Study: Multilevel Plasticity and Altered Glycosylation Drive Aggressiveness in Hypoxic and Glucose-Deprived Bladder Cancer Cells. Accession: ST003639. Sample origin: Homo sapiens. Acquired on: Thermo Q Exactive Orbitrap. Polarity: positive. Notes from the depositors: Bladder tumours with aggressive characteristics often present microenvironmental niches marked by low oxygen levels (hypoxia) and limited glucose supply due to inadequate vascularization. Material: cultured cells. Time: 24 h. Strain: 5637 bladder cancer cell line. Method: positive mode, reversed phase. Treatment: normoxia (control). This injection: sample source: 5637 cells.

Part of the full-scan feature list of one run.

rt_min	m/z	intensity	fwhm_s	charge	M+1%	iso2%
1.52	241.1544	7.4e4	13	-	-	-
1.52	120.9810	7.4e4	22	-	-	-
1.52	172.1121	6.3e4	18	-	-	-
1.54	115.9635	1.2e5	33	-	-	-
1.54	177.1024	1.1e5	16	-	-	-
1.54	149.0448	6.4e4	22	-	-	-
1.56	153.0407	2.8e5	5	-	-	-
1.56	275.8889	1.4e5	48	-	-	-
1.56	445.1199	1.1e5	68	-	-	-
1.56	237.9084	8.2e4	31	-	-	-
1.56	261.8875	6.7e4	14	-	-	-
1.56	119.9884	6.5e4	23	-	-	-
1.56	115.5389	5.9e4	14	-	-	-
1.59	472.2401	3.1e5	4	-	-	-
1.59	90.0090	1.8e5	12	-	-	-
1.59	223.9194	8.1e4	31	-	-	-
1.59	193.1588	7.7e4	48	-	-	-
1.59	109.0111	6.9e4	31	-	-	-
1.61	100.0249	2.4e5	130	-	-	-
1.61	164.1071	1.2e5	10	-	-	-
1.61	141.9646	1.1e5	306	-	-	-
1.61	87.0047	1.1e5	73	-	-	-
1.61	246.9357	8.9e4	79	-	-	-
1.61	195.1380	7.7e4	9	-	-	-
1.61	195.1744	7.3e4	56	-	-	-
1.61	204.0448	7.0e4	37	-	-	-
1.61	160.0549	6.9e4	23	-	-	-
1.61	109.0764	6.8e4	27	-	-	-
1.61	161.0389	5.9e4	23	-	-	-
1.63	193.0653	2.3e5	165	-	-	-
1.63	173.0786	1.8e5	10	-	-	-
1.63	151.0966	8.9e4	18	-	-	-
1.63	177.0912	8.8e4	86	-	-	-
1.63	136.0837	6.2e4	19	-	-	-
1.63	179.0719	6.0e4	13	-	-	-
1.63	171.1020	5.7e4	5	-	-	-
1.63	215.0239	5.6e4	13	-	-	-
1.65	113.9972	1.5e5	9	-	-	-
1.65	180.0881	1.3e5	7	-	-	-
1.65	275.8996	9.8e4	70	-	-	-
1.65	178.9459	9.7e4	152	-	-	-
1.65	150.0914	8.6e4	36	-	-	-
1.65	195.9246	7.7e4	26	-	-	-
1.65	96.9724	7.2e4	28	-	-	-
1.67	110.5221	2.2e5	17	-	-	-
1.67	109.0225	1.8e5	15	-	-	-
1.67	98.5156	8.4e4	23	-	-	-
1.67	183.1380	7.4e4	10	-	-	-
1.67	173.9566	6.5e4	22	-	-	-
1.69	113.9606	1.1e5	8	-	-	-
1.69	127.0470	6.4e4	15	-	-	-
1.72	113.9598	1.5e5	57	-	-	-
1.74	107.0496	2.3e5	6	-	-	-
1.74	113.9326	1.3e5	10	-	-	-
1.76	136.0757	1.8e5	305	-	-	-
1.76	218.9843	1.3e5	93	-	-	-
1.76	245.9479	6.4e4	14	-	-	-
1.76	114.1242	5.6e4	26	-	-	-
1.78	195.1228	2.9e5	9	-	-	-
1.78	512.4756	9.7e4	24	-	-	-
1.78	139.0207	9.0e4	31	-	-	-
1.78	168.0253	5.4e4	6	-	-	-
1.78	116.0021	5.4e4	13	-	-	-
1.80	130.0435	6.7e4	9	-	-	-
1.82	258.0649	1.4e5	5	-	-	-
1.82	144.1019	1.2e5	8	-	-	-
1.82	232.9284	8.0e4	27	-	-	-
1.82	149.0297	7.3e4	6	-	-	-
1.82	244.9467	7.2e4	32	-	-	-
1.84	110.5221	2.7e5	5	-	-	-
1.84	208.9548	9.7e4	181	-	-	-
1.84	281.1652	7.9e4	53	-	-	-
1.84	113.9699	7.8e4	19	-	-	-
1.84	135.1016	7.6e4	39	-	-	-
1.84	318.8864	7.4e4	21	-	-	-
1.84	170.9812	5.3e4	12	-	-	-
1.86	128.1435	1.8e5	10	-	-	-
1.86	169.9977	1.4e5	111	-	-	-
1.86	176.0318	8.9e4	142	-	-	-
1.86	134.0967	7.3e4	39	-	-	-
1.86	325.9202	6.6e4	5	-	-	-
1.86	172.1120	5.8e4	9	-	-	-
1.86	141.9827	5.7e4	14	-	-	-
1.89	247.1288	3.3e5	5	-	-	-
1.89	113.9326	1.4e5	15	-	-	-
1.89	136.0385	1.2e5	67	-	-	-
1.91	621.9443	2.7e5	6	-	-	-
1.91	109.0227	2.6e5	14	-	-	-
1.91	578.4273	1.1e5	5	-	-	-
1.91	83.0395	8.6e4	26	-	-	-
1.91	193.0877	7.7e4	46	-	-	-
1.93	827.7526	2.2e5	6	-	-	-
1.93	239.1489	1.6e5	6	-	-	-
1.93	191.0238	8.2e4	68	-	-	-
1.95	594.1055	3.1e5	5	-	-	-
1.95	592.9332	2.9e5	5	-	-	-
1.95	594.3070	2.9e5	6	-	-	-
1.95	131.0858	8.2e4	185	-	-	-
1.97	823.5932	2.5e5	6	3	99	-
1.97	149.0962	2.3e5	98	-	-	-
